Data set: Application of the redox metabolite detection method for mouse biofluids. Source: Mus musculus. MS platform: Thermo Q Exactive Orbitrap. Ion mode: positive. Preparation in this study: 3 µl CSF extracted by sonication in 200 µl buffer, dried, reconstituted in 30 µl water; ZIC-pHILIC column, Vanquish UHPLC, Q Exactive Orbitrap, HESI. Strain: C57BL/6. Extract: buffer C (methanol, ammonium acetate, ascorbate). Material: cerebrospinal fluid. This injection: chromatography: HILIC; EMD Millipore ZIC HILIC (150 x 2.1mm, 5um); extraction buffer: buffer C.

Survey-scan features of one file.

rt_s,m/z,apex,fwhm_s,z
545,368.049,1.6e5,13,-
545,550.064,1.3e5,25,-
545,468.046,1.2e5,13,-
546,361.057,3.8e6,19,1
546,129.018,1.2e6,15,1
546,377.087,4.1e5,21,-
546,566.041,2.5e5,28,-
546,113.023,2.1e5,15,-
546,559.055,1.5e5,16,-
546,323.017,1.5e5,10,-
546,560.058,1.3e5,15,-
546,375.539,1.2e5,10,-
546,193.053,1.2e5,16,-
547,177.039,9.2e6,15,1
547,378.083,1.6e6,21,1
547,360.060,1.0e6,19,-
547,95.013,5.5e5,15,-
547,372.044,5.3e5,13,2
547,147.069,4.8e5,18,-
547,435.020,4.6e5,18,1
547,376.038,4.3e5,16,2
547,742.091,1.7e5,15,-
547,85.028,1.6e5,19,-
547,364.055,1.5e5,13,2
547,111.008,1.5e5,16,-
549,84.044,4.0e6,7,-
549,126.022,1.2e6,18,-
549,194.066,9.4e5,15,-
549,284.028,9.0e5,15,2
549,551.073,5.0e5,18,1
549,255.016,4.4e5,13,-
549,148.004,2.5e5,16,-
549,130.089,2.2e5,7,-
549,147.030,1.3e5,6,-
550,171.076,8.8e5,7,1
550,147.081,4.7e5,7,-
550,129.066,3.2e5,24,-
550,217.129,1.9e5,19,-
550,130.041,1.6e5,18,-
550,377.028,1.4e5,22,-
550,406.114,1.4e5,30,-
552,73.065,1.0e6,10,-
552,375.040,9.7e5,27,-
552,391.018,7.3e5,27,1
552,567.050,6.7e5,25,1
552,135.101,6.0e5,213,-
552,416.067,2.6e5,27,-
552,377.038,1.3e5,22,-
553,147.076,1.5e8,10,1
553,130.050,1.3e8,10,1
553,131.053,6.9e6,15,1
553,394.078,1.9e5,25,-
555,84.044,5.8e6,9,1
555,101.071,1.8e6,12,1
555,148.073,1.1e6,16,1
555,114.091,7.2e5,593,-
555,102.055,4.1e5,16,-
555,112.039,1.6e5,10,-
556,147.071,9.8e5,13,-
556,130.045,9.3e5,15,-
556,130.046,9.0e5,12,-
556,131.047,4.6e5,15,-
556,147.066,2.4e5,7,-
556,147.125,2.4e5,9,-
556,130.090,2.3e5,9,-
556,256.012,1.5e5,40,-
556,507.126,1.4e5,13,-
556,147.092,1.4e5,9,-
556,130.061,1.3e5,7,-
558,74.096,7.5e6,10,-
558,281.061,3.4e5,37,-
558,152.032,2.4e5,15,-
558,147.089,1.5e5,12,-
559,151.048,5.1e5,13,-
561,169.058,2.9e6,13,1
562,185.032,2.5e5,13,-
562,298.039,2.2e5,16,-
562,191.040,2.1e5,13,-
562,183.149,1.3e5,46,-
562,189.123,1.2e5,12,-
564,144.982,5.1e5,43,1
564,267.097,2.5e5,15,-
564,256.092,2.1e5,12,-
564,190.118,1.3e5,13,-
565,302.994,1.4e5,15,-
567,221.003,7.4e5,18,-
567,397.022,1.6e5,18,1
567,419.017,1.3e5,16,-
568,365.105,1.9e5,15,-
570,237.108,3.3e5,21,-
571,214.032,6.2e5,21,1
571,308.090,2.7e5,15,1
571,384.114,1.4e5,14,-
579,227.114,1.3e6,17,1
579,162.076,3.3e5,23,-
582,74.096,7.0e6,6,-
582,136.064,1.8e5,11,-
583,154.074,9.9e5,15,-
583,106.050,3.4e5,17,-
586,74.096,1.0e7,12,-
586,130.159,9.2e5,141,-
586,144.982,4.7e5,117,-
586,146.980,2.3e5,118,-
586,448.363,1.9e5,116,-
589,198.085,3.3e5,14,-
589,236.998,2.3e5,64,-
589,193.008,1.3e5,33,-
591,399.144,2.3e5,17,1
594,74.096,7.3e6,6,-
594,156.987,1.8e5,52,-
595,184.073,6.4e5,19,1
595,139.055,3.0e5,16,-
595,451.007,2.0e5,27,1
597,176.103,2.3e6,14,1
597,159.076,1.8e6,14,1
597,111.092,2.7e5,110,1
597,182.165,1.9e5,85,1
597,407.269,1.8e5,286,-
597,184.181,1.4e5,83,-
598,166.071,1.5e6,7,-
598,139.123,7.8e5,86,1
598,464.373,1.7e5,271,-
598,469.017,1.6e5,40,-
600,113.107,2.8e5,95,-
600,210.196,1.9e5,77,-
600,572.488,1.7e5,118,1
600,144.987,1.2e5,46,-
602,74.096,1.0e7,19,1
602,241.129,1.9e6,15,1
602,156.077,1.8e6,17,1
602,544.457,4.3e5,124,1
602,102.128,3.8e5,199,-
602,174.998,3.5e5,46,-
602,284.196,2.1e5,52,1
602,436.342,1.7e5,264,-
602,223.119,1.3e5,15,-
604,149.117,2.9e6,35,-
604,235.056,1.5e5,41,-
604,441.018,1.2e5,23,-
606,166.071,3.6e6,9,-
606,216.014,1.4e5,13,-
606,385.022,1.3e5,32,-
606,256.030,1.2e5,33,-
609,276.118,4.6e6,13,1
609,212.043,8.7e5,13,1
609,256.102,2.3e5,17,-
609,253.103,1.5e5,32,-
611,210.061,1.5e6,20,1
611,148.060,1.4e6,24,-
611,192.050,1.2e6,20,1
611,233.026,1.1e6,17,1
611,132.077,3.5e5,17,-
611,120.065,2.3e5,20,-
613,255.008,6.1e5,37,-
613,135.102,5.5e5,51,-
613,167.074,2.2e5,20,1
615,231.011,2.1e5,15,-
617,232.129,4.6e5,15,1
622,74.096,7.0e6,13,-
622,231.097,1.5e5,22,-
624,249.045,7.6e5,13,-
624,277.139,6.9e5,11,1
624,271.027,1.7e5,15,-
633,74.096,8.3e6,9,-
633,165.087,5.8e5,18,-
635,128.953,1.4e5,13,-
637,74.096,6.4e6,9,-
641,274.975,1.2e5,13,-
644,102.055,2.6e5,85,-
646,231.097,4.0e5,9,-
646,249.108,1.9e5,9,-
648,233.113,1.8e5,13,-
650,149.117,2.9e6,24,-
652,74.096,7.3e6,9,-
652,231.011,2.1e6,17,1
652,252.993,1.2e6,42,1
652,233.149,2.9e5,13,-
652,454.998,2.6e5,20,1
652,246.985,2.3e5,26,-
652,461.002,2.0e5,26,1
652,706.983,1.3e5,33,-
654,476.980,3.2e5,33,-
654,226.055,2.7e5,15,-
654,105.110,2.3e5,33,-
654,254.087,1.9e5,22,-
659,104.107,3.7e6,33,-
661,90.091,2.4e5,31,-
668,482.997,5.1e5,42,-
670,74.096,6.5e6,22,-
670,181.008,8.7e5,48,1
670,135.102,5.5e5,37,-
672,291.129,3.9e5,13,1
681,74.096,5.8e6,15,-
681,274.975,1.4e5,33,-
685,149.117,3.3e6,44,-
689,74.096,7.5e6,22,-
692,139.018,1.3e5,46,-
694,123.040,2.8e5,435,-
698,156.948,1.5e5,15,-
703,165.087,1.1e6,9,-
703,147.076,7.4e5,15,-
703,249.108,6.0e5,9,-
703,135.101,5.5e5,15,-
703,231.097,5.3e5,9,-
703,162.076,2.7e5,20,-
703,132.077,1.9e5,9,-
703,247.092,1.7e5,7,-
703,185.092,1.5e5,9,-
703,175.144,1.5e5,15,-
703,441.162,1.5e5,7,-
709,74.096,7.7e6,18,-
709,619.166,2.7e5,15,1
714,142.938,3.4e5,15,-
714,164.920,2.8e5,22,-
714,262.887,2.1e5,13,-
720,74.096,7.2e6,13,-
722,135.102,5.2e5,13,-
722,203.150,3.7e5,24,1
722,139.018,1.2e5,9,-
724,249.108,5.1e5,9,-
724,231.097,3.9e5,9,-
724,132.077,2.4e5,9,-
738,74.096,6.6e6,11,-
738,135.102,4.9e5,13,-
751,135.102,5.6e5,11,-
751,298.187,1.7e5,22,1
753,74.096,6.9e6,9,-
753,165.087,4.1e5,35,-
753,249.108,2.6e5,11,-
753,147.076,2.4e5,15,-
753,231.097,1.6e5,15,-
759,74.096,6.7e6,9,-
764,135.102,5.2e5,15,-
766,189.160,2.3e6,20,1
766,164.067,1.3e5,432,-
773,116.071,1.3e5,24,-
775,74.096,7.5e6,22,-
779,191.139,7.4e5,22,1
781,135.102,5.3e5,35,-
781,97.991,1.6e5,577,-
792,74.096,7.9e6,20,-
799,165.087,4.4e5,9,-
799,147.076,3.0e5,9,-
799,231.097,2.2e5,9,-
803,161.128,2.5e5,26,-
823,74.096,5.8e6,11,-
825,128.953,6.5e5,128,-
827,135.102,5.0e5,15,-
830,74.096,6.1e6,15,-
830,130.086,2.9e5,9,-
832,157.170,2.8e5,71,-
841,135.102,5.1e5,12,-
842,74.096,6.2e6,5,-
842,276.195,6.8e5,553,1
844,147.113,3.1e6,21,1
844,130.086,1.8e6,21,1
845,74.096,6.9e6,6,-
847,191.077,1.8e5,22,-
848,155.127,7.1e5,20,-
848,169.095,1.2e5,21,-
850,74.096,7.8e6,8,-
850,137.103,3.8e5,20,-
850,246.181,2.6e5,26,-
853,74.096,5.9e6,6,-
856,119.085,3.4e5,14,-
857,135.102,9.6e5,48,-
863,152.128,1.5e5,462,-
872,149.117,3.0e6,187,-
881,176.116,1.5e5,29,-
883,175.119,1.1e7,18,1
883,74.096,9.5e6,20,-
883,184.124,3.2e5,30,-
883,165.087,2.4e5,6,-
884,185.127,6.5e6,29,-
887,119.085,7.9e5,32,-
890,175.119,8.8e6,14,-
896,135.101,7.9e5,17,-
896,139.123,7.6e5,36,-
898,171.149,1.0e6,15,-
899,102.128,3.6e5,333,-
899,339.264,2.5e5,441,-
907,74.096,9.2e6,21,-
916,171.149,9.9e5,133,-
916,119.085,6.0e5,29,-
917,149.117,2.9e6,27,-
920,139.123,8.4e5,26,-
925,74.096,8.7e6,15,-
933,139.123,9.8e5,14,-
933,114.091,6.0e5,29,-
933,182.165,3.5e5,285,1
939,119.085,4.4e5,8,-
942,149.117,3.1e6,29,-
952,74.096,9.0e6,26,-
958,114.091,5.7e5,9,-
966,74.096,7.5e6,8,-
979,74.096,5.4e6,9,-
981,139.123,1.1e6,33,-
982,114.091,5.6e5,20,-
987,139.123,8.8e5,9,-
999,74.096,5.5e6,6,-
1006,74.096,8.0e6,29,-
1006,139.123,1.1e6,17,-
1013,139.123,9.0e5,12,-
1013,75.100,3.5e5,26,-
1017,149.117,3.2e6,226,-
1026,139.123,8.5e5,8,-
1026,114.091,5.6e5,8,-
1031,114.091,5.5e5,12,-
1046,74.096,7.3e6,45,-
1046,102.128,2.1e5,11,-
1047,139.123,9.6e5,21,-
1047,114.091,5.5e5,12,-
1049,135.102,5.9e5,44,-
1055,139.123,9.6e5,6,-
1062,139.123,9.4e5,14,-
1062,114.091,5.7e5,14,-
1062,75.100,3.7e5,100,-
1062,102.128,2.4e5,83,1
1080,198.001,1.5e5,208,-
1083,139.123,9.1e5,18,-
1085,74.096,5.9e6,20,-
1091,194.085,1.8e5,567,1
1098,197.017,1.3e5,161,-
1100,114.091,5.1e5,9,-
1102,135.102,5.6e5,30,-
1108,113.107,5.4e5,305,-
1111,374.903,1.4e5,232,-
1114,139.123,9.4e5,12,-
1123,143.040,3.2e5,213,-
1124,74.096,4.6e6,12,-
1124,139.123,8.2e5,14,-
1124,165.087,1.3e5,42,-
1129,135.102,5.9e5,21,-
1129,296.926,1.7e5,134,-
1139,186.944,1.3e5,54,-
1141,218.949,1.2e5,41,-
1142,114.091,6.0e5,24,-
1142,202.922,2.1e5,53,-
1144,128.953,3.8e6,11,-
1144,139.123,8.2e5,9,-
1144,308.885,1.3e5,17,-
1147,135.101,5.4e5,11,-
1157,74.096,5.5e6,15,-
1157,135.101,6.5e5,11,-
1157,128.947,1.5e5,21,-
1162,140.971,2.1e5,84,-
1163,128.948,2.9e5,9,-
1163,316.188,1.3e5,65,-
1166,656.802,1.3e5,48,-
1166,687.801,1.3e5,45,-
1171,74.096,4.5e6,29,-
1171,128.948,4.5e5,14,-
1171,425.287,1.2e5,45,-
1172,168.946,5.5e6,36,-
1172,592.802,5.2e5,42,1
1172,720.774,3.1e5,44,-
1172,398.884,1.9e5,39,-
1172,128.992,1.4e5,26,-
1172,634.819,1.2e5,41,-
1174,208.938,1.4e6,35,-
1174,114.091,6.5e5,63,-
1174,614.810,4.4e5,41,1
1174,676.810,3.2e5,39,1
1174,234.077,3.2e5,56,-
1174,698.791,3.0e5,44,-
1174,804.757,2.3e5,45,1
1174,541.819,2.0e5,47,-
1174,380.899,1.9e5,32,-
1174,625.786,1.5e5,39,1
1174,212.936,1.5e5,33,-
1174,583.810,1.3e5,32,-
1174,813.775,1.3e5,47,-
1174,824.766,1.2e5,24,-
1174,581.838,1.2e5,44,-
1175,486.838,1.3e6,41,1
1175,171.099,1.1e6,42,1
1175,486.864,3.8e5,33,-
1175,654.829,2.5e5,39,1
1175,698.764,1.9e5,44,-
1175,760.792,1.6e5,42,-
1175,603.819,1.4e5,36,-
1175,561.828,1.3e5,44,-
1177,128.953,5.9e7,21,1
1177,380.874,3.0e6,36,-
1177,402.882,9.9e5,35,1
1177,213.146,5.1e5,41,1
1178,234.917,1.4e7,33,1
1178,274.910,1.0e7,33,1
1178,340.881,4.8e6,35,1
1178,424.864,9.4e5,35,-
1178,252.928,8.0e5,35,-
1178,296.917,7.7e5,35,1
1178,314.902,7.1e5,36,-
1178,358.892,4.9e5,36,-
1178,464.882,3.8e5,33,-
1178,354.895,3.1e5,38,-
1178,420.866,3.0e5,36,-
1178,782.774,2.7e5,39,1
1178,826.738,2.1e5,45,-
1178,605.792,1.7e5,50,-
